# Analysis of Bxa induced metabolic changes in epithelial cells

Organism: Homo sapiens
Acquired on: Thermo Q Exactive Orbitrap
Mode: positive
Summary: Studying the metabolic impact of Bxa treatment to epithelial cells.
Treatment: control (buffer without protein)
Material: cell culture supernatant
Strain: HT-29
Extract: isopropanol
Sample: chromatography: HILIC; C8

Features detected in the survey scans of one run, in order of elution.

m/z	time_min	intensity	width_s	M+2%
296.046	6.48	7.4e4	15	-
504.296	6.48	3.5e4	3	-
285.290	6.48	2.7e4	3	-
203.081	6.48	1.1e5	3	-
335.106	6.48	2.7e4	14	-
303.884	6.49	5.8e4	2	-
170.077	6.49	3.3e4	3	-
494.812	6.49	2.6e4	1	-
102.128	6.49	9.8e4	22	-
83.060	6.49	3.9e4	19	-
74.096	6.50	1.3e5	22	-
453.344	6.50	6.3e4	4	-
128.107	6.50	2.8e4	47	-
475.326	6.50	2.7e4	3	-
171.149	6.52	7.8e4	26	-
101.071	6.52	5.5e4	10	-
170.077	6.52	4.6e4	3	-
170.078	6.52	4.4e4	2	-
243.099	6.52	2.5e4	3	-
203.081	6.52	1.1e5	11	-
348.138	6.52	6.8e4	3	-
156.138	6.52	5.7e4	5	-
286.176	6.52	2.0e4	7	-
74.096	6.53	1.4e5	4	-
134.060	6.53	7.1e4	6	-
725.521	6.53	3.0e4	4	-
100.112	6.53	2.7e4	18	-
313.882	6.53	2.0e4	7	-
318.228	6.53	2.0e4	4	-
134.060	6.55	8.4e4	9	-
217.015	6.56	1.9e4	6	-
790.575	6.57	7.6e4	3	-
188.071	6.58	7.8e4	1	-
115.063	6.59	1.9e5	4	-
289.047	6.60	1.1e5	4	44
74.096	6.60	7.8e4	3	-
792.590	6.60	6.3e4	5	-
189.074	6.60	9.5e4	1	-
766.575	6.60	4.2e4	3	-
198.185	6.61	2.0e5	2	-
228.122	6.61	6.5e4	3	-
283.140	6.61	3.1e4	4	-
90.066	6.61	2.1e4	3	-
297.102	6.61	2.1e4	3	-
362.120	6.61	2.0e4	3	-
520.333	6.62	6.9e4	4	-
146.060	6.62	1.6e5	1	-
157.076	6.62	9.1e4	2	-
796.585	6.62	4.4e4	3	-
525.289	6.62	2.0e4	2	-
770.606	6.63	2.2e4	4	-
159.092	6.64	1.9e5	4	-
701.205	6.64	3.7e4	3	-
158.084	6.64	2.1e4	2	-
157.076	6.64	9.3e4	3	-
431.169	6.64	6.6e4	2	-
144.081	6.64	6.3e4	4	-
475.133	6.64	6.1e4	4	-
206.094	6.64	5.1e4	4	-
243.053	6.64	4.2e4	2	-
679.223	6.64	3.4e4	3	-
365.106	6.65	1.8e5	3	-
146.060	6.65	1.7e5	2	-
409.187	6.65	8.4e4	3	-
170.061	6.65	2.9e4	3	-
221.092	6.65	5.3e4	4	-
132.081	6.65	5.0e4	3	-
794.606	6.65	3.0e4	8	-
768.590	6.65	2.9e4	4	-
158.060	6.65	2.4e4	4	-
160.076	6.65	2.2e4	3	-
122.096	6.66	1.2e5	10	-
145.076	6.66	2.6e4	4	-
780.553	6.66	2.6e4	6	-
130.065	6.66	2.5e4	4	-
371.266	6.66	3.0e4	3	-
158.084	6.66	2.5e4	3	-
146.092	6.67	1.9e5	4	-
744.591	6.67	1.6e5	3	11
798.601	6.67	4.5e4	3	-
140.143	6.67	3.7e4	4	-
591.178	6.67	1.9e4	5	-
87.625	6.68	3.3e4	3	-
87.735	6.68	2.4e4	3	-
317.049	6.68	2.0e4	4	-
196.170	6.68	1.7e5	1	-
87.624	6.68	5.1e4	3	-
87.400	6.68	2.2e4	3	-
334.223	6.69	4.1e4	3	-
197.128	6.69	3.0e4	3	-
772.622	6.69	2.5e4	4	-
772.585	6.69	6.0e4	4	-
716.559	6.70	2.4e4	3	-
144.982	6.70	1.1e5	6	-
84.510	6.70	4.9e4	1	-
84.510	6.71	7.5e4	3	-
171.078	6.71	2.8e4	11	-
203.081	6.72	9.8e4	2	-
84.509	6.72	8.9e4	2	-
718.575	6.72	7.9e4	7	10
